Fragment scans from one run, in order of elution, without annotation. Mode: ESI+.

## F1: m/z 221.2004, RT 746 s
125.0135:8 147.0798:9 161.0885:21 163.0022:28 165.1582:6 175.1470:20 179.0596:9 193.0566:7 203.1574:100 204.0536:8

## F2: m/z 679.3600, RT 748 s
309.2921:10 591.2950:17 594.2890:15 619.4303:35 620.7675:12 621.4604:14 635.5631:11 660.6052:12 661.4009:54 662.4368:100

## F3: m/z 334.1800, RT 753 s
96.9929:41 101.0153:51 113.0415:40 115.0912:34 156.9464:25 168.9909:40 171.0564:54 299.1092:26 316.2660:46 317.1847:100

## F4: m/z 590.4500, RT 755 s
529.3729:4 530.2078:6 531.2836:6 532.3273:7 533.2162:4 555.3312:12 571.6320:9 572.7437:20 573.4890:100 574.4735:6

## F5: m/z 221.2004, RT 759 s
125.0117:9 137.0932:11 151.0714:10 161.1415:18 163.1224:24 165.1646:10 175.1219:23 179.1637:28 193.1790:22 203.1559:100

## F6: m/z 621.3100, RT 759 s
117.0097:5 271.2051:7 279.1137:6 335.1765:7 433.1529:4 453.1218:5 509.1841:19 535.2365:4 565.2457:14 621.3082:100

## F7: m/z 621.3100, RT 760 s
241.1447:4 271.1375:5 279.0451:2 335.1194:7 377.0345:4 433.2103:3 453.0967:2 509.1811:22 565.2419:100 591.3121:3

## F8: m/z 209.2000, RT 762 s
139.1008:12 148.9993:29 151.1592:13 152.1362:9 153.0439:8 162.9923:10 165.2090:6 167.0519:34 182.2333:16 191.0721:100

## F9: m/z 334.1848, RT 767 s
97.0366:40 101.0072:42 109.0700:30 115.0586:48 123.0940:21 169.0764:23 171.0539:55 299.1517:35 316.2195:40 317.1012:100

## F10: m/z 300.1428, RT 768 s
167.8866:4 200.1508:3 238.9763:10 240.1748:7 241.0448:6 253.9701:4 256.9045:4 272.0418:3 282.1731:32 283.1635:100

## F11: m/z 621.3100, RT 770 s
241.1627:4 271.2364:5 335.1910:9 377.1385:3 433.2144:3 509.2358:24 565.2713:100 603.5266:2

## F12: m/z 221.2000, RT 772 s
109.0522:6 161.0680:19 161.9844:6 163.1440:12 165.0033:8 175.0688:20 177.1309:7 179.1454:11 193.1013:13 203.1144:100

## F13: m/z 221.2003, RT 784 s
113.0275:6 123.0496:8 125.0586:6 133.0904:7 163.1752:25 165.0938:10 175.0913:30 179.0560:13 193.2118:8 203.0409:100

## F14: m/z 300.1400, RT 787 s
222.2278:6 225.2825:5 237.1050:7 240.1417:9 241.0788:12 254.3086:16 264.2293:9 265.2495:8 282.1897:47 283.1761:100

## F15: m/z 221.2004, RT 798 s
121.0417:8 133.1637:10 161.0901:21 163.0700:12 165.1203:8 175.1719:22 179.1096:26 193.2311:20 203.0799:100 204.1041:8

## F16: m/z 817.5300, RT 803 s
265.0515:3 283.0912:100 535.5493:31 557.5389:25 575.5234:5 799.6697:2 800.6715:3

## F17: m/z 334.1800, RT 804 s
97.1251:42 101.0437:35 109.0524:20 113.1127:31 115.0779:19 149.1219:23 167.0939:23 169.1723:29 171.0871:49 316.9992:100

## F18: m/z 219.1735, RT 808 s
149.1427:14 159.0711:81 161.1527:31 173.1975:23 175.2221:24 177.1068:72 178.0131:22 191.2345:33 201.1433:100 202.1201:22

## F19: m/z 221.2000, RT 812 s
125.0447:15 133.1280:10 161.1063:19 161.9990:8 163.0622:29 165.1331:10 175.2287:15 179.1558:13 193.2318:9 203.1048:100

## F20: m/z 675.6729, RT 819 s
124.9992:3 184.0727:100 185.0764:29 186.0772:14 338.3410:2

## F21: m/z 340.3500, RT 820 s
97.1264:2 164.1520:2 213.2314:3 227.2555:3 241.2882:4 255.2980:4 269.3022:4 305.3629:12 322.3994:100 323.3705:21

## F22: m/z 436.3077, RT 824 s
98.9749:5 376.2873:100 394.2981:26 436.3083:68

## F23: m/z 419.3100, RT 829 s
71.0714:7 85.0510:17 127.0285:53 141.0626:5 148.9317:29 261.0898:5 275.0487:100 289.1566:7 293.1066:24 401.4040:14

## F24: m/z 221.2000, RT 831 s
123.1011:10 125.0578:9 159.0855:8 161.0925:13 163.1419:12 175.1986:29 179.1417:10 193.0216:10 203.1059:100 204.0676:13

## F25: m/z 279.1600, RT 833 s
148.9317:30 166.9822:20 195.0805:4 205.0116:100 219.1671:12 221.1937:6 233.1601:4 243.1768:10 251.0678:3 261.1159:56

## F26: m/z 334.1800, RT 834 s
97.0570:46 99.0630:27 101.0606:35 113.0941:33 123.0867:28 167.1384:27 169.0476:31 171.0950:44 316.2642:52 317.1381:100

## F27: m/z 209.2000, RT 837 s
120.9965:10 139.0921:12 148.9560:39 151.0381:23 153.0866:9 163.2029:10 167.1280:30 181.1269:10 182.2260:23 191.0627:100

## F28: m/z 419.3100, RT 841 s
127.0233:49 141.1252:3 148.9550:38 261.1117:5 275.0956:100 289.1395:10 293.1248:22 361.2593:3 401.3021:15 402.3866:7

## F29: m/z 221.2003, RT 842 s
109.0640:14 113.0739:15 160.9963:19 163.1410:17 165.1220:18 175.0768:27 179.1267:17 193.1785:15 203.1777:100 204.1905:16

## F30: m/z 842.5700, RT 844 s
499.1043:15 722.5465:20 723.5931:15 757.3061:100 779.4410:25 783.3713:46 785.3852:28 793.2039:17 805.2330:26 824.4844:54

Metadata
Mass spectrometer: LTQ Velos ETD
Run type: pooled QC
Method: LC-MS/MS lipidomics, positive mode
Project: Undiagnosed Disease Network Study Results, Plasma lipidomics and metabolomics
